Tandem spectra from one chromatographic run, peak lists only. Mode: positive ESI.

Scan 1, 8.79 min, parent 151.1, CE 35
strong (>30%): 105.0 133.1
weak (<5%): 89.0 103.0 107.1 109.1 110.0 123.1 130.4 134.0

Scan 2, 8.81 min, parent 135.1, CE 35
strong (>30%): 89.0
medium (5-30%): 88.0 107.0 115.9 116.9
weak (<5%): 75.0 90.0 93.0 99.0 108.0 114.3 118.0 124.3

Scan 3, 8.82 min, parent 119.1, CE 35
strong (>30%): 73.0
medium (5-30%): 102.1
weak (<5%): 72.1 75.0 90.0 91.1 100.9

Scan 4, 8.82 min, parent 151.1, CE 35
strong (>30%): 105.0 133.0
weak (<5%): 57.0 89.1 103.1 107.0 109.1 110.0 123.1 134.0

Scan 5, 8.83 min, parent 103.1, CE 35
strong (>30%): 59.9 75.0 84.9
medium (5-30%): 81.8 90.7
weak (<5%): 57.0 61.0 86.1

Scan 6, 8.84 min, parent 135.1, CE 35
strong (>30%): 89.0
medium (5-30%): 88.0 106.9 115.9 117.0
weak (<5%): 74.1 75.1 87.1 90.0 93.0 113.4 114.3 117.9 122.3 123.6 124.6

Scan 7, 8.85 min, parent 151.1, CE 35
strong (>30%): 105.0 133.0
weak (<5%): 89.1 103.1 109.1 110.0 123.0 134.0

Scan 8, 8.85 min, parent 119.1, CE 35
strong (>30%): 73.0
medium (5-30%): 101.9
weak (<5%): 60.0 74.9 89.9 91.1 100.9

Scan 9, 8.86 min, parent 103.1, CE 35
strong (>30%): 60.0 75.0 84.9
medium (5-30%): 81.8 90.8
weak (<5%): 57.1 61.0 85.9

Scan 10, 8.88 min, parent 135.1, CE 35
strong (>30%): 89.0
medium (5-30%): 88.0 106.9 115.9 117.0
weak (<5%): 74.0 75.1 87.1 90.1 93.0 113.3 114.3 118.0 123.2 124.4

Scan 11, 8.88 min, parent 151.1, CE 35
strong (>30%): 105.0 133.0
weak (<5%): 57.0 89.1 103.1 109.1 110.0 123.1 134.0

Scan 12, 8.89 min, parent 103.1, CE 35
strong (>30%): 59.9 75.0 84.9
medium (5-30%): 81.8
weak (<5%): 57.1 60.9 86.0 90.6

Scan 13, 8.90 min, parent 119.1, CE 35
strong (>30%): 73.0
medium (5-30%): 102.0
weak (<5%): 60.0 74.9 90.0 91.0 100.9

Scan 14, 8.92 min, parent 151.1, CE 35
strong (>30%): 105.0 133.0
weak (<5%): 57.1 89.0 103.0 109.1 110.1 123.1 134.1

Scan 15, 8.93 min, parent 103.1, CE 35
strong (>30%): 59.9 74.9 84.9
medium (5-30%): 81.8 90.7
weak (<5%): 57.1 61.0 86.1

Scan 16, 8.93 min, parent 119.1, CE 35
strong (>30%): 73.0
medium (5-30%): 102.0
weak (<5%): 60.0 75.0 90.1 91.0 98.5 100.9

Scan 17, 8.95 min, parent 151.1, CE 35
strong (>30%): 105.0 133.0
weak (<5%): 89.1 103.1 109.1 110.0 123.1 134.1

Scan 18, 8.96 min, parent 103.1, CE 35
strong (>30%): 59.9 75.0 84.9
medium (5-30%): 81.8 90.8
weak (<5%): 56.9 60.9 85.9

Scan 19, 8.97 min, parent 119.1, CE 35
strong (>30%): 72.9
medium (5-30%): 101.0 102.1
weak (<5%): 59.9 74.9 90.0 91.1

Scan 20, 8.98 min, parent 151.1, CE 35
strong (>30%): 105.0 133.0
weak (<5%): 57.0 89.0 103.0 109.1 110.1 123.0 134.1

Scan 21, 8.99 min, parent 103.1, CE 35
strong (>30%): 60.0 75.0 84.9
medium (5-30%): 81.8 90.9
weak (<5%): 57.0 82.5 86.0 90.3

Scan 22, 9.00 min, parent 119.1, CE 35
strong (>30%): 73.0
medium (5-30%): 100.9 102.0
weak (<5%): 59.9 74.9 90.1 91.0 98.5 107.4

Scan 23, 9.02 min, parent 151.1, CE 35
strong (>30%): 105.0 133.0
weak (<5%): 57.0 89.1 103.1 109.1 110.0 123.0 134.0

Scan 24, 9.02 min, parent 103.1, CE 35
strong (>30%): 59.9 74.9 84.9
medium (5-30%): 81.8 90.7
weak (<5%): 57.0 61.1 86.0

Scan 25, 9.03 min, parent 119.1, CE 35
strong (>30%): 73.0
medium (5-30%): 75.0 101.0 102.0
weak (<5%): 60.0 69.1 90.1 91.1 98.4 107.4

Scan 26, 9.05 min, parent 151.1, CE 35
strong (>30%): 133.1
medium (5-30%): 104.1 105.0 132.1 134.1
weak (<5%): 57.0 89.1 103.0 106.0 109.1 110.0 123.1 130.7 135.1

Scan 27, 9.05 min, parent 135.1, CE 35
strong (>30%): 89.0
medium (5-30%): 107.1 117.0
weak (<5%): 75.0 93.1

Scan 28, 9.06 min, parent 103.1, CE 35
strong (>30%): 60.0 75.0 85.0
medium (5-30%): 81.8
weak (<5%): 57.0 61.0 74.0 86.0 90.7

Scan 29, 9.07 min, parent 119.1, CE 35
strong (>30%): 73.0
medium (5-30%): 74.9 100.9 102.0
weak (<5%): 60.0 90.1 91.0 98.5

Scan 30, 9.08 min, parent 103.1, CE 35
strong (>30%): 59.9 75.1 81.5 90.4
medium (5-30%): 74.0 84.9
weak (<5%): 61.0 62.1 76.0 84.1 86.1 99.3

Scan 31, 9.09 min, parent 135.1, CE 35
strong (>30%): 89.0
medium (5-30%): 107.0 117.0
weak (<5%): 75.1 88.1 93.0 103.1

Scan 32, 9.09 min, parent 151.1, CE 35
strong (>30%): 105.1 133.1
weak (<5%): 57.1 89.1 103.0 109.1 110.1 123.1 134.1

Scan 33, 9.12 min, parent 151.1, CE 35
strong (>30%): 133.0
medium (5-30%): 104.1 105.0 132.2 134.0
weak (<5%): 57.0 89.1 103.0 106.1 109.1 110.1 123.1 130.4 135.1

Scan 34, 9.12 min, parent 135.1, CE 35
strong (>30%): 89.0
medium (5-30%): 107.0 117.0
weak (<5%): 75.0 93.0 103.1

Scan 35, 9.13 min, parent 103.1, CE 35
strong (>30%): 59.9 75.0 85.0
medium (5-30%): 81.9 90.7
weak (<5%): 57.0 61.0 86.1

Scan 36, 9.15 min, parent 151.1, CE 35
strong (>30%): 133.0
medium (5-30%): 104.1 105.0 132.0 134.0
weak (<5%): 57.1 89.1 103.1 106.0 109.1 110.0 123.0 130.3 135.1

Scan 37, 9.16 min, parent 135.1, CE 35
strong (>30%): 89.0
medium (5-30%): 107.0 117.0
weak (<5%): 75.0 93.0

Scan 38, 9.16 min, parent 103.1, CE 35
strong (>30%): 60.0 75.1 84.9
medium (5-30%): 81.9
weak (<5%): 57.1 61.0 86.1 90.2 90.9

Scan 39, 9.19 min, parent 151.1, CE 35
strong (>30%): 133.0
medium (5-30%): 104.1 105.1 132.0 134.0
weak (<5%): 57.1 89.1 103.1 106.0 109.1 110.0 123.1 129.3 135.1

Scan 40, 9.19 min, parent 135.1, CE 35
strong (>30%): 88.9
medium (5-30%): 107.0 116.9
weak (<5%): 75.1 93.1 103.1

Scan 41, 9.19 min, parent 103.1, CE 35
strong (>30%): 59.9 75.0 84.9
medium (5-30%): 81.9 90.8
weak (<5%): 57.1 86.0

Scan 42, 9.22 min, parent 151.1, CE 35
strong (>30%): 133.0
medium (5-30%): 104.0 105.0 134.0
weak (<5%): 57.0 89.1 103.1 106.0 109.0 110.0 123.2 135.1

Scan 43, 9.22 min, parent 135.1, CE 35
strong (>30%): 89.0
medium (5-30%): 107.0 116.9
weak (<5%): 75.0 88.1 92.9

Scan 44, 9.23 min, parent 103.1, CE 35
strong (>30%): 59.9 75.0 85.0
medium (5-30%): 81.8 90.7
weak (<5%): 57.0 61.0 86.0

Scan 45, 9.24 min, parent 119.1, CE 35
strong (>30%): 73.0
medium (5-30%): 75.0 101.0 102.0
weak (<5%): 59.9 90.1 91.1 98.5

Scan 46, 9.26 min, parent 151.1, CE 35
strong (>30%): 133.0
medium (5-30%): 104.0 105.0 134.1
weak (<5%): 89.1 103.1 106.0 109.1 110.0 132.0 135.0

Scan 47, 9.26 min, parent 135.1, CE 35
strong (>30%): 89.0
medium (5-30%): 107.0 116.9
weak (<5%): 75.0 88.2 93.0

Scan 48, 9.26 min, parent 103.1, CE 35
strong (>30%): 60.0 75.0 84.9
medium (5-30%): 81.9 90.8
weak (<5%): 56.9 61.0 82.5 85.9

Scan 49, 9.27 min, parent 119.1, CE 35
strong (>30%): 73.0
medium (5-30%): 75.0 101.0 102.0
weak (<5%): 60.0 69.0 90.1 91.0 98.4 107.4

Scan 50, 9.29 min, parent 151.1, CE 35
strong (>30%): 133.0
medium (5-30%): 104.1 105.0 134.0
weak (<5%): 106.0 109.1 110.1 131.9 135.1

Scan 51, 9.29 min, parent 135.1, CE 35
strong (>30%): 89.0
medium (5-30%): 107.0 117.0
weak (<5%): 71.0 75.1 88.2 93.1

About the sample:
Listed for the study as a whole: Medicago truncatula, blank sample
MS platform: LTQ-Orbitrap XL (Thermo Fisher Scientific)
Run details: organism: Medicago truncatula; cultivar: Jemalong A17; tissue: shoot; treatment: 15N-labeled
Project: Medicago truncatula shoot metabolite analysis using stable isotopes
